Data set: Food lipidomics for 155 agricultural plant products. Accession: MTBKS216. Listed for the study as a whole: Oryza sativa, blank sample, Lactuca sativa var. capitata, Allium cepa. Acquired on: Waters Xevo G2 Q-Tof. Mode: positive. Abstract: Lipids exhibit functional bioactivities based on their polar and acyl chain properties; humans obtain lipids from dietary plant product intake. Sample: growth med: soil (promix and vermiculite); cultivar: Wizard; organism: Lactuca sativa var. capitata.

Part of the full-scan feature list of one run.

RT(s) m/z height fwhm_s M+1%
74 497.308 8.2e2 2 -
74 699.365 4.8e2 4 -
74 200.202 3.8e2 6 -
74 694.384 8.9e2 3 -
74 188.962 8.1e2 5 -
75 171.150 4.0e2 9 -
76 210.089 4.6e2 2 -
76 601.418 4.1e2 5 -
76 302.138 4.1e2 6 -
76 259.191 3.2e2 2 -
76 317.116 3.6e2 6 -
77 301.141 1.3e3 6 -
78 251.128 1.4e3 7 -
78 600.400 4.3e2 3 -
79 699.348 3.8e2 4 -
80 695.397 4.4e2 3 -
80 282.164 8.7e2 2 -
80 207.094 3.6e2 4 -
81 601.429 5.3e2 5 -
81 129.104 3.0e2 2 -
82 618.409 3.2e2 3 -
82 149.932 8.5e2 2 -
82 1000.779 4.5e2 2 -
82 199.167 3.0e2 5 -
83 694.416 6.2e2 2 -
83 144.983 4.5e2 5 -
83 316.325 6.2e2 2 -
83 149.934 7.4e2 5 -
83 602.429 3.2e2 4 -
83 519.310 3.2e2 2 -
84 999.299 7.8e2 5 -
84 999.554 1.5e3 5 63
84 600.411 6.6e2 5 -
84 316.321 5.1e2 1 -
84 519.332 5.1e2 2 -
84 111.118 3.5e2 2 -
84 171.148 4.4e2 3 -
84 139.074 3.1e2 2 -
85 1332.725 3.2e2 4 -
85 618.424 5.3e2 3 -
85 197.003 5.2e2 2 -
86 1000.305 1.3e3 5 -
86 182.985 4.7e2 4 -
86 1000.816 4.6e2 2 -
86 602.421 3.8e2 3 -
86 188.955 3.1e2 2 -
87 600.418 4.6e2 3 -
87 1332.390 4.3e2 1 30
87 518.330 8.3e2 4 -
88 190.960 1.1e3 4 -
88 546.348 6.0e2 3 -
88 144.986 4.4e2 1 -
88 319.307 4.3e2 2 -
88 199.173 3.6e2 3 -
89 391.270 1.2e3 2 -
89 1000.567 3.4e2 2 -
89 752.478 3.4e2 3 -
89 335.262 1.1e3 3 -
89 391.257 7.7e2 2 -
89 546.375 5.0e2 1 -
89 560.371 3.3e2 3 -
89 335.258 1.3e3 3 -
89 181.123 5.5e2 6 -
90 188.961 6.7e2 5 -
90 383.275 4.8e2 1 -
90 1003.570 4.2e2 2 -
90 319.310 4.1e2 3 -
91 391.260 6.6e2 2 -
91 221.154 6.7e2 3 -
91 615.394 4.2e2 2 -
91 181.128 4.4e2 4 -
91 521.330 3.6e2 1 -
91 547.366 3.6e2 2 -
91 995.320 3.8e2 3 -
91 554.272 3.3e2 2 -
92 498.310 6.1e2 3 -
92 336.267 4.5e2 3 -
92 601.422 1.2e3 2 -
92 370.337 4.1e2 3 -
92 170.129 3.6e2 3 -
92 995.284 1.1e3 3 -
92 197.002 6.1e2 2 -
92 616.421 4.9e2 2 -
92 618.414 4.5e2 2 -
92 600.411 4.2e2 2 -
92 516.329 3.0e2 3 -
92 188.958 6.3e2 5 -
93 996.301 9.0e2 2 -
93 584.411 1.3e3 1 -
93 352.321 5.1e2 3 -
93 553.282 6.5e2 2 -
93 996.796 4.9e2 5 -
93 678.459 3.9e2 2 -
93 585.429 3.8e2 4 -
93 144.983 3.6e2 3 -
93 170.132 6.2e2 6 -
93 149.024 4.1e2 4 -
94 149.934 7.8e2 3 -
94 996.323 7.3e2 2 -
94 600.423 4.1e2 4 -
94 169.135 3.9e2 3 -
94 262.231 3.1e2 4 -
94 521.337 1.2e3 4 -
94 546.360 1.1e3 5 -
94 301.219 5.3e2 3 -
94 243.215 5.0e2 4 -
95 516.325 4.6e2 4 -
96 574.390 1.1e3 4 -
96 560.373 4.8e2 4 56
96 335.256 1.1e3 3 -
96 585.419 6.1e2 7 -
96 618.446 5.8e2 5 -
96 1051.624 5.7e2 2 -
97 515.320 1.2e3 5 -
97 301.221 5.3e2 2 -
97 170.126 5.2e2 2 -
97 478.296 4.5e2 2 -
97 633.421 3.5e2 5 -
97 522.337 3.2e2 3 -
97 149.936 8.6e2 2 -
98 167.107 4.2e2 3 -
98 197.004 3.8e2 4 -
98 602.431 9.1e2 3 -
98 599.412 6.1e2 3 -
98 149.028 5.5e2 1 -
98 199.168 4.9e2 4 -
98 617.415 4.5e2 3 -
98 241.214 4.0e2 1 -
98 615.401 3.1e2 6 -
99 272.258 4.2e2 2 -
99 601.421 1.1e3 6 -
99 342.301 6.4e2 3 -
99 403.232 6.0e2 2 -
99 600.417 4.8e2 3 -
100 147.933 1.0e3 5 -
100 989.030 3.3e2 2 -
100 583.393 1.2e3 2 -
100 182.984 3.2e2 3 -
101 952.054 4.3e2 4 -
101 585.426 3.2e2 2 -
101 600.424 4.6e2 3 -
101 302.304 3.4e2 2 -
101 144.984 5.3e2 2 -
101 988.565 4.3e2 2 -
101 326.380 3.4e2 2 -
101 856.541 6.3e2 2 -
101 149.026 4.2e2 5 -
102 952.033 8.0e2 2 -
102 478.288 3.3e2 2 -
102 615.395 5.0e2 2 -
102 272.261 6.5e2 4 -
102 170.128 4.8e2 1 -
102 615.414 4.7e2 3 -
102 602.431 7.2e2 2 -
103 599.408 4.7e2 4 -
103 952.295 3.8e2 3 57
103 538.364 3.2e2 2 -
103 149.934 1.1e3 9 -
103 478.298 6.9e2 2 -
103 619.431 1.3e3 3 -
103 199.167 4.6e2 2 -
103 228.234 8.3e2 2 -
103 391.274 4.5e2 2 -
103 221.155 4.5e2 2 -
103 522.353 3.0e2 3 -
104 984.558 3.4e2 2 -
104 190.959 5.3e2 4 -
104 302.308 4.2e2 3 -
104 988.791 3.8e2 2 68
104 295.187 7.7e2 2 -
104 326.369 6.2e2 1 -
104 989.076 5.4e2 2 91
104 989.305 6.8e2 3 -
104 615.403 6.1e2 8 -
104 658.383 3.3e2 1 -
104 448.364 3.2e2 1 -
104 170.133 3.1e2 4 -
105 181.125 9.9e2 3 -
105 989.823 3.8e2 2 -
105 409.175 3.3e2 2 -
105 243.235 3.2e2 1 -
105 585.414 1.1e3 3 -
105 856.549 7.2e2 3 -
105 326.385 5.7e2 3 -
105 989.034 3.5e2 3 -
106 274.161 1.2e3 5 -
106 633.425 5.6e2 4 -
106 348.287 5.3e2 6 -
106 147.933 8.3e2 4 -
106 583.349 5.7e2 2 -
106 658.370 3.4e2 2 -
106 583.421 1.1e3 5 -
106 201.187 1.0e3 4 -
106 599.405 5.9e2 5 -
106 584.434 3.3e2 3 -
107 620.413 5.4e2 5 -
107 634.425 5.2e2 5 -
108 532.365 1.1e3 5 -
108 534.367 6.1e2 4 -
108 597.388 4.3e2 5 -
108 539.318 3.6e2 4 -
109 518.339 1.5e3 4 -
109 532.348 1.1e3 4 -
109 547.348 1.0e3 5 -
109 574.370 4.6e2 5 -
109 560.344 3.6e2 5 -
109 585.426 3.0e2 5 -
109 672.420 8.2e2 4 -
110 999.319 1.2e3 5 107
110 1000.568 3.5e2 5 96
110 999.060 1.0e3 4 141
110 1001.548 4.6e2 3 -
110 714.502 4.4e2 7 -
110 991.557 3.2e2 4 -
111 985.314 5.5e2 5 -
111 752.408 5.1e2 4 -
111 368.316 4.8e2 4 -
112 985.066 7.2e2 5 84
112 632.416 5.0e2 5 -
112 1326.763 8.6e2 2 -
112 615.249 6.4e2 2 58
112 534.366 5.9e2 3 -
112 585.446 3.5e2 3 -
113 985.828 4.8e2 1 -
113 228.193 3.5e2 2 -
113 181.121 4.2e2 1 -
113 355.281 6.6e2 9 -
113 170.134 4.7e2 3 -
113 614.235 7.2e2 4 -
113 615.412 6.6e2 3 -
113 356.288 5.4e2 3 -
113 300.290 4.5e2 4 -
113 539.328 3.9e2 1 -
113 171.152 3.9e2 6 -
113 334.301 3.3e2 2 -
114 1328.062 3.1e2 2 -
114 633.414 8.8e2 1 -
114 583.383 4.1e2 4 -
114 147.926 3.5e2 4 -
114 283.264 3.4e2 1 -
114 188.959 6.9e2 6 -
114 598.403 4.0e2 2 -
114 363.309 3.4e2 1 -
114 181.124 5.8e2 13 -
115 619.427 1.4e3 2 -
115 147.934 7.4e2 6 -
115 585.431 4.6e2 8 35
115 149.933 9.4e2 4 -
115 197.001 3.4e2 4 -
115 454.292 6.2e2 6 -
115 319.295 4.9e2 3 -
115 199.170 3.7e2 9 -
116 199.173 4.7e2 3 -
116 584.412 4.5e2 3 -
116 1133.277 4.1e2 1 -
116 149.930 6.9e2 2 -
116 190.956 4.9e2 3 -
116 375.248 1.2e3 3 -
116 615.399 7.8e2 2 -
116 1133.939 6.2e2 4 -
116 676.457 5.0e2 2 -
116 300.290 4.7e2 7 -
116 385.332 4.6e2 4 -
117 336.329 7.7e2 6 19
117 1323.393 7.0e2 3 -
117 994.813 3.0e2 4 -
118 995.310 1.4e3 4 -
118 274.161 1.2e3 3 -
118 995.069 6.8e2 3 -
118 391.227 5.4e2 4 -
118 275.165 4.5e2 4 -
118 371.285 3.4e2 3 -
119 335.257 1.4e3 3 -
119 384.310 1.4e3 3 -
119 995.053 1.1e3 5 -
119 392.272 1.0e3 4 -
119 297.210 6.0e2 4 -
119 263.237 5.6e2 4 -
119 163.151 4.7e2 6 -
119 149.026 4.1e2 8 -
119 1133.612 3.7e2 6 -
120 275.256 8.9e2 3 -
120 371.305 4.0e2 5 -
120 629.452 3.1e2 8 -
120 703.477 3.9e2 5 -
120 856.538 3.1e2 3 -
121 674.442 8.4e2 3 -
121 188.959 7.1e2 5 -
121 702.470 9.9e2 2 -
121 786.491 9.0e2 4 -
121 496.346 6.2e2 3 -
121 584.424 5.6e2 4 -
121 522.360 4.5e2 6 -
122 335.259 6.2e2 2 -
122 522.350 4.7e2 2 -
122 603.431 3.2e2 3 -
122 599.407 4.2e2 2 -
123 698.449 3.9e2 3 -
123 583.417 1.1e3 9 -
123 617.422 6.4e2 5 -
123 660.425 6.3e2 3 -
123 888.556 6.2e2 4 67
123 691.394 5.4e2 4 -
124 674.437 1.0e3 6 40
124 324.287 1.1e3 3 -
124 611.210 8.6e2 2 -
124 585.422 4.7e2 5 -
124 702.456 4.2e2 3 -
124 690.501 3.2e2 5 -
124 171.150 6.0e2 2 -
124 799.481 5.6e2 3 -
124 260.208 4.6e2 3 -
124 701.441 4.1e2 4 -
124 242.214 3.6e2 2 -
124 893.483 3.3e2 5 -
124 599.422 3.1e2 3 -
125 718.464 5.9e2 5 -
125 893.499 4.0e2 4 -
125 255.223 3.1e2 2 -
126 428.383 8.0e2 4 -
126 175.152 4.7e2 3 -
126 259.208 1.5e3 5 -
126 285.224 1.4e3 6 -
126 812.497 1.2e3 3 36
126 646.426 6.5e2 2 -
126 190.960 6.2e2 11 -
126 676.432 5.4e2 3 -
126 170.130 5.3e2 13 -
126 788.505 3.9e2 3 -
126 149.024 3.3e2 3 -
126 770.465 9.8e2 2 -
126 149.932 6.2e2 8 -
126 210.185 5.8e2 4 -
126 457.398 4.9e2 3 -
126 214.186 4.0e2 2 -
126 320.302 4.0e2 2 -
126 175.142 3.7e2 3 -
127 583.411 1.3e3 4 -
127 798.486 1.0e3 1 -
127 770.447 8.3e2 3 -
127 392.312 7.0e2 3 -
127 660.460 4.6e2 2 -
127 846.491 4.0e2 1 -
127 286.230 3.6e2 4 -
127 429.407 7.4e2 2 -
127 701.459 6.7e2 4 -
127 616.409 4.8e2 10 -
127 686.435 3.3e2 2 -
127 237.222 3.1e2 4 -
127 675.447 3.1e2 2 -
127 845.503 3.7e2 11 -
128 392.272 4.9e2 2 -
128 872.547 4.7e2 8 53
128 312.356 4.0e2 4 -
128 674.454 3.3e2 4 -
128 840.544 8.8e2 5 -
128 179.069 4.2e2 8 -
128 841.565 3.5e2 4 -
129 620.432 1.4e3 3 -
129 658.410 8.5e2 5 -
130 583.420 1.3e3 5 -
130 856.535 9.0e2 5 65
130 410.372 7.0e2 5 -
130 628.256 5.6e2 4 -
130 658.424 3.4e2 7 -
131 633.413 1.4e3 6 40
131 512.339 1.1e3 6 -
131 588.365 8.9e2 5 -
131 495.307 7.4e2 5 -
131 839.529 6.0e2 5 -
131 496.305 4.0e2 4 -
131 300.291 8.7e2 4 -
131 566.272 8.3e2 5 -
131 617.431 6.3e2 3 -
132 184.074 6.4e2 5 -
132 615.406 3.9e2 10 -
132 335.237 8.5e2 6 -
132 838.511 6.0e2 4 -
133 149.023 5.6e2 15 -
133 585.425 5.3e2 3 -
134 1276.029 6.2e2 3 -
134 846.503 5.3e2 4 -
135 633.420 8.9e2 5 -
135 281.250 6.2e2 6 -
135 463.186 3.3e2 4 -
137 246.234 5.6e2 5 -
137 743.449 4.2e2 5 -
138 856.521 5.7e2 7 -
138 185.119 5.6e2 6 -
138 802.514 3.1e2 6 -
139 774.433 5.2e2 2 -
139 650.436 8.3e2 6 -
139 721.480 8.2e2 5 -
139 712.477 3.4e2 11 -
140 631.389 5.7e2 3 -
140 768.509 3.1e2 3 -
140 593.270 9.7e2 5 -
140 149.933 6.2e2 33 -
141 1154.661 1.2e3 2 -
141 647.459 8.2e2 4 -
